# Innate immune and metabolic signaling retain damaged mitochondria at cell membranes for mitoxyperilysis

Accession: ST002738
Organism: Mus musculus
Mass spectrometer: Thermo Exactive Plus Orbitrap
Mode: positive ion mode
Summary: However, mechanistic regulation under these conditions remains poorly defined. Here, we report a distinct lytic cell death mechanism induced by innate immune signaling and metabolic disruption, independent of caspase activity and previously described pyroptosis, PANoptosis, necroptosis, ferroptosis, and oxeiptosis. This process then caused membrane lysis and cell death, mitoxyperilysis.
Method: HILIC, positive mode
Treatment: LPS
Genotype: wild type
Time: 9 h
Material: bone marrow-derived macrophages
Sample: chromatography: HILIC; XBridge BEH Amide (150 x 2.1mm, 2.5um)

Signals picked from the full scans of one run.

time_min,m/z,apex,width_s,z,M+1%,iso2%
12.23,61.0280,4.4e5,23,-,-,-
12.23,73.0276,3.9e5,21,-,-,-
12.23,588.3529,3.7e5,9,-,-,-
12.23,85.0281,3.4e5,12,-,-,-
12.23,292.1019,3.0e5,12,-,-,-
12.23,91.6220,2.9e5,21,-,-,-
12.23,363.1194,2.9e5,16,-,-,-
12.23,117.1102,2.7e5,94,-,-,-
12.23,67.1501,2.4e5,16,-,-,-
12.23,716.0220,2.3e5,33,-,-,-
12.26,172.1190,1.8e6,21,-,-,-
12.26,137.0585,1.5e6,23,-,-,-
12.26,239.1749,1.1e6,7,-,-,-
12.26,136.0481,1.1e6,21,-,-,-
12.26,268.0552,9.0e5,16,-,-,-
12.26,115.0631,8.8e5,23,-,-,-
12.26,247.1435,6.4e5,19,-,-,-
12.26,263.0954,5.9e5,21,-,-,-
12.26,98.5119,5.3e5,14,-,-,-
12.26,90.0630,5.1e5,225,-,-,-
12.26,268.1526,4.3e5,19,-,-,-
12.26,116.1432,4.0e5,23,-,-,-
12.26,288.0046,3.1e5,63,-,-,-
12.26,268.1662,2.7e5,12,-,-,-
12.26,268.1556,2.7e5,16,-,-,-
12.26,331.2843,2.3e5,21,-,-,-
12.26,366.1508,2.3e5,9,-,-,-
12.30,229.1582,4.6e5,306,-,-,-
12.30,213.0754,3.0e5,242,-,-,-
12.30,255.1738,2.5e5,316,-,-,-
12.30,332.2419,2.5e5,12,-,-,-
12.30,243.1699,2.4e5,12,-,-,-
12.38,112.0504,2.4e6,12,-,-,-
12.38,138.1276,2.0e6,14,1,9,-
12.38,524.2977,8.8e5,24,1,29,-
12.38,208.0714,5.5e5,26,-,-,-
12.38,215.1750,2.8e5,17,-,-,-
12.38,546.2805,2.3e5,19,-,-,-
12.46,160.0426,4.0e5,160,-,-,-
12.46,238.0928,2.6e5,14,-,-,-
